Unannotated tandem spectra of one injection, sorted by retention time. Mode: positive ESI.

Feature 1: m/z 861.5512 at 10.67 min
m/e;Relative intensity
266.014;7
315.162;11
438.500;12
439.505;17
441.297;100
442.299;43
471.242;8
527.304;8
859.539;36
861.549;9

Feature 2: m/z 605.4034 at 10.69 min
m/e;Relative intensity
133.064;5
225.076;9
226.952;6
401.937;7
469.925;6
494.283;6
584.536;6
602.349;7
603.539;8
605.402;100

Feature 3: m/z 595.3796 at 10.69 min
m/e;Relative intensity
389.868;10
471.343;11
473.718;10
492.553;10
525.283;13
526.286;13
592.388;29
593.399;21
593.443;13
595.380;100

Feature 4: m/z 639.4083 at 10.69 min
m/e;Relative intensity
185.131;9
226.949;27
243.128;16
298.979;9
441.339;10
511.348;9
553.293;9
563.377;12
622.966;10
639.405;100

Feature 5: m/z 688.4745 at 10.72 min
m/e;Relative intensity
187.077;32
205.086;40
233.082;45
251.092;100
269.102;44
325.164;29
628.449;31
631.409;48
685.432;35
688.469;80

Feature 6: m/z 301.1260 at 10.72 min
m/e;Relative intensity
184.890;34
185.885;7
192.148;7
204.985;6
219.982;6
283.175;7
301.127;100

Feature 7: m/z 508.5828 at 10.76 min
m/e;Relative intensity
134.970;5
226.953;5
270.280;5
292.235;4
306.895;7
441.296;12
442.311;8
466.520;4
505.358;8
508.578;100

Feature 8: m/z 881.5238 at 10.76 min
m/e;Relative intensity
217.101;9
325.073;9
347.965;9
475.274;10
595.344;14
605.897;13
648.816;9
684.358;11
779.443;12
881.519;100

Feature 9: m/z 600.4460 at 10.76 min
m/e;Relative intensity
158.963;23
179.071;29
207.066;33
225.075;100
226.953;22
338.208;17
355.201;15
362.931;20
411.267;39
433.251;20

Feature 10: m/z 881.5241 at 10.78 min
m/e;Relative intensity
226.950;38
265.961;13
309.166;10
397.178;15
493.280;11
605.406;12
683.358;12
780.430;10
815.504;11
881.524;100

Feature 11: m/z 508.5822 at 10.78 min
m/e;Relative intensity
158.969;15
256.298;9
284.338;10
441.302;22
442.295;16
451.786;9
505.354;13
506.348;21
506.527;12
508.580;100

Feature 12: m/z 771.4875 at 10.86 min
m/e;Relative intensity
158.964;28
226.951;70
362.927;19
430.913;44
498.898;23
539.382;15
566.889;23
634.869;13
769.612;15
771.484;100

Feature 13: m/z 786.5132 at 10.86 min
m/e;Relative intensity
157.013;14
227.952;11
254.152;14
317.177;11
346.162;20
515.891;12
614.371;12
674.388;11
727.500;18
786.514;100

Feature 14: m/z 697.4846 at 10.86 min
m/e;Relative intensity
158.962;8
226.956;19
362.924;16
430.917;12
430.964;7
455.326;7
673.120;9
694.861;8
695.483;8
697.483;100

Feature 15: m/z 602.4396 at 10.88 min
m/e;Relative intensity
158.965;10
173.077;9
207.065;11
225.075;18
433.254;9
490.309;11
491.311;9
492.320;9
600.424;22
602.437;100

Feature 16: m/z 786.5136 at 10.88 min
m/e;Relative intensity
272.167;10
300.157;15
301.162;11
318.168;20
346.165;15
420.237;11
674.384;13
726.489;22
727.516;13
786.513;100

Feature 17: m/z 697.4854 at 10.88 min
m/e;Relative intensity
158.965;10
226.948;17
227.952;6
286.810;6
320.157;6
321.160;6
362.926;9
469.274;9
695.548;7
697.483;100

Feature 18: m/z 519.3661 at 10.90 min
m/e;Relative intensity
226.949;2
407.244;3
425.217;1
455.313;4
516.511;4
517.221;2
517.266;2
517.369;6
517.510;1
519.366;100

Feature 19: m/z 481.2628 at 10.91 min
m/e;Relative intensity
116.062;7
228.235;6
238.252;6
257.133;5
287.137;5
343.211;5
441.298;26
442.308;9
479.248;9
481.261;100

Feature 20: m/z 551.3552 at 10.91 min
m/e;Relative intensity
122.094;11
187.081;10
259.106;9
304.153;9
371.107;9
465.249;11
469.189;9
492.559;10
549.520;10
551.352;100

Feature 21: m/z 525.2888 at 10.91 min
m/e;Relative intensity
250.255;3
270.315;4
320.859;3
388.845;3
455.313;14
508.480;4
522.374;6
522.596;100
523.601;53
525.288;35

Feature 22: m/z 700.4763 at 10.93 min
m/e;Relative intensity
158.965;14
226.950;32
256.131;15
320.151;23
362.929;17
430.914;25
528.332;13
640.453;37
641.455;13
700.476;100

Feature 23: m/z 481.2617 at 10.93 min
m/e;Relative intensity
286.295;9
347.168;8
413.265;7
441.301;20
442.299;16
443.297;7
479.234;7
479.410;8
479.462;7
481.261;100

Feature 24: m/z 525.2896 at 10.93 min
m/e;Relative intensity
184.890;5
270.314;6
320.865;4
455.311;10
456.320;4
522.376;4
522.598;100
523.376;6
523.600;45
525.287;39

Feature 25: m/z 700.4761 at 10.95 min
m/e;Relative intensity
158.964;6
226.951;14
274.145;8
320.150;16
321.152;8
362.926;6
430.915;19
528.325;16
640.452;10
700.475;100

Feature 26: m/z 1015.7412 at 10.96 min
m/e;Relative intensity
158.964;10
165.013;14
226.949;28
265.967;12
362.926;11
504.056;10
519.364;100
520.371;72
522.590;15
523.595;14

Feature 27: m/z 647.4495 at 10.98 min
m/e;Relative intensity
158.966;6
213.073;5
226.950;5
243.115;4
294.944;4
405.183;5
535.315;8
613.347;4
645.333;7
647.446;100

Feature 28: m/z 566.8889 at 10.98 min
m/e;Relative intensity
158.964;49
159.977;21
226.952;87
294.941;27
362.926;100
430.910;54
522.552;29
564.610;27
565.329;22
565.376;40

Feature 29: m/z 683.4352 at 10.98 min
m/e;Relative intensity
226.948;12
257.149;7
519.362;12
520.370;11
601.706;7
613.340;7
655.434;6
679.474;9
681.457;7
683.434;100

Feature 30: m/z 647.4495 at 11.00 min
m/e;Relative intensity
158.964;5
181.044;6
293.124;5
349.225;5
423.195;8
535.322;15
536.331;5
537.328;5
644.377;8
647.449;100

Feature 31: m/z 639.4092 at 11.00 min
m/e;Relative intensity
200.100;8
226.947;12
284.266;8
569.320;9
569.457;25
570.467;24
571.460;12
637.347;10
637.508;10
639.407;100

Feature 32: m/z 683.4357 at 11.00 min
m/e;Relative intensity
215.092;7
219.062;7
226.955;13
239.107;7
443.701;7
446.905;8
519.367;14
614.436;8
617.477;7
683.433;100

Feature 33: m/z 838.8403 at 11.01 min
m/e;Relative intensity
226.951;100
294.944;16
362.924;28
430.913;19
566.890;34
634.890;16
702.861;22
770.855;17
771.466;21
772.483;24

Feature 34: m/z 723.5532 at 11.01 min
m/e;Relative intensity
130.158;31
145.064;31
226.949;59
235.099;32
265.962;40
498.909;46
685.479;32
721.399;36
721.483;35
723.551;100

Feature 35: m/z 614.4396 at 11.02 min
m/e;Relative intensity
232.916;6
355.072;6
372.183;4
390.187;13
502.312;37
503.317;16
611.424;5
612.172;4
612.348;4
614.439;100

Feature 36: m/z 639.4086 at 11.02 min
m/e;Relative intensity
253.073;10
350.206;9
569.313;10
569.454;51
570.461;15
572.470;8
637.413;7
637.465;12
637.513;33
639.407;100

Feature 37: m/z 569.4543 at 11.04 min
m/e;Relative intensity
158.963;30
226.952;62
227.955;11
294.939;10
299.000;10
362.927;72
430.916;39
510.563;9
567.296;20
569.452;100

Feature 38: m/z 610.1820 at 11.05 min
m/e;Relative intensity
204.136;75
221.084;60
239.102;56
276.120;63
282.311;51
350.192;60
355.070;67
390.190;91
502.314;100
610.186;78

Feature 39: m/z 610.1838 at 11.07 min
m/e;Relative intensity
135.000;30
184.891;26
221.086;35
276.122;26
285.014;26
355.072;67
356.070;39
390.192;50
502.313;100
610.181;61

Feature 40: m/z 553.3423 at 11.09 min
m/e;Relative intensity
226.949;5
441.213;20
497.277;100
498.283;38
513.339;5
550.620;8
551.356;50
551.612;5
551.639;8
551.828;6

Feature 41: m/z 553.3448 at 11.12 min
m/e;Relative intensity
226.947;18
282.317;13
464.514;15
497.284;16
498.287;11
550.463;17
550.631;28
551.356;100
551.627;20
551.836;20

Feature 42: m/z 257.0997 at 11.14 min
m/e;Relative intensity
135.088;9
168.792;6
190.900;6
239.155;7
240.176;9
254.834;6
257.100;100

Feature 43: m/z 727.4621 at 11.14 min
m/e;Relative intensity
456.833;8
524.831;9
592.805;11
615.404;12
657.370;10
685.433;17
724.490;13
725.440;8
725.591;34
727.459;100

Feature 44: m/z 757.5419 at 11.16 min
m/e;Relative intensity
126.067;8
153.046;9
162.943;10
226.954;20
227.967;9
348.783;11
447.922;10
488.863;9
755.454;28
757.544;100

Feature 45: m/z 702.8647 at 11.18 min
m/e;Relative intensity
158.964;17
226.952;100
227.954;19
264.269;18
362.923;36
430.913;99
498.899;28
566.891;25
634.869;17
700.469;16

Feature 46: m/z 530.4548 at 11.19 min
m/e;Relative intensity
141.077;12
158.965;12
215.092;9
226.953;35
340.368;9
455.313;10
511.470;9
527.558;17
528.561;18
530.454;100

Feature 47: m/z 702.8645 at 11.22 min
m/e;Relative intensity
158.962;27
226.951;100
227.953;18
258.297;12
362.926;30
430.912;62
498.892;18
634.857;23
699.460;13
700.443;12

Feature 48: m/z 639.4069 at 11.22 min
m/e;Relative intensity
105.066;8
129.988;9
158.965;10
226.957;12
254.155;8
265.964;13
266.969;10
365.051;9
573.498;8
639.403;100

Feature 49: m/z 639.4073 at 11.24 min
m/e;Relative intensity
165.013;11
255.235;8
265.957;10
363.924;8
553.298;8
569.315;12
570.320;8
637.360;9
637.433;8
639.406;100

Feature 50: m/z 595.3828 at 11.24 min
m/e;Relative intensity
130.026;7
132.984;10
226.949;22
261.135;8
325.058;12
362.923;14
456.836;8
525.291;14
526.287;10
595.381;100

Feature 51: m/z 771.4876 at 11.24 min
m/e;Relative intensity
158.962;20
226.952;49
265.960;9
362.927;19
430.915;21
498.896;19
566.883;15
767.529;11
769.432;13
771.484;100

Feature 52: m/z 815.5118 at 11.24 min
m/e;Relative intensity
117.089;7
226.952;12
265.958;8
283.278;8
526.298;7
592.805;8
596.465;7
798.790;9
813.566;17
815.515;100

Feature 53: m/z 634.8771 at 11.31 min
m/e;Relative intensity
158.962;60
226.952;79
265.965;16
362.925;100
430.915;66
431.917;21
498.903;34
566.887;22
632.331;16
633.376;24

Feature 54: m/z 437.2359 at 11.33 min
m/e;Relative intensity
252.876;4
320.862;13
362.376;4
433.220;4
434.289;6
435.217;10
435.283;5
435.390;4
435.730;4
437.235;100

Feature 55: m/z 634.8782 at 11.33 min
m/e;Relative intensity
158.963;45
226.951;100
265.963;27
362.926;88
363.935;21
430.914;93
498.902;24
521.301;18
569.315;22
632.335;23

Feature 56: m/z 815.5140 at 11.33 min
m/e;Relative intensity
226.949;23
265.959;14
305.102;20
324.117;14
385.239;14
703.446;18
759.500;15
813.296;15
813.545;21
815.513;100

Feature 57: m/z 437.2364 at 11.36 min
m/e;Relative intensity
149.022;7
184.892;6
236.986;5
269.960;4
320.859;4
371.169;7
406.231;4
426.815;4
434.779;6
437.236;100

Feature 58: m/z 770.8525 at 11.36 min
m/e;Relative intensity
158.966;12
226.951;100
265.960;18
362.925;24
430.914;14
498.902;38
634.877;31
701.509;15
702.852;15
767.599;16

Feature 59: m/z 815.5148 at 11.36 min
m/e;Relative intensity
226.954;20
259.092;14
362.921;12
647.371;14
703.424;13
753.542;17
756.548;12
811.523;12
813.556;16
815.509;100

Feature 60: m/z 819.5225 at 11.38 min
m/e;Relative intensity
226.950;17
277.106;16
305.101;29
323.112;42
324.115;17
759.500;26
815.509;22
816.556;59
817.534;22
819.520;100

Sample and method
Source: Cyanobacteria
MS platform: maXis
Preparation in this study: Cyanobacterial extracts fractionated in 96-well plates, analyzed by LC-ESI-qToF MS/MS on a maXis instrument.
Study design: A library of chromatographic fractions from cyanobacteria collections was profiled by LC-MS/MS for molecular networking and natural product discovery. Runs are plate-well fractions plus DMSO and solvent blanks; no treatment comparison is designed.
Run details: method: LC-ESI-qToF MS/MS, maXis
Project: Cyanobacteria
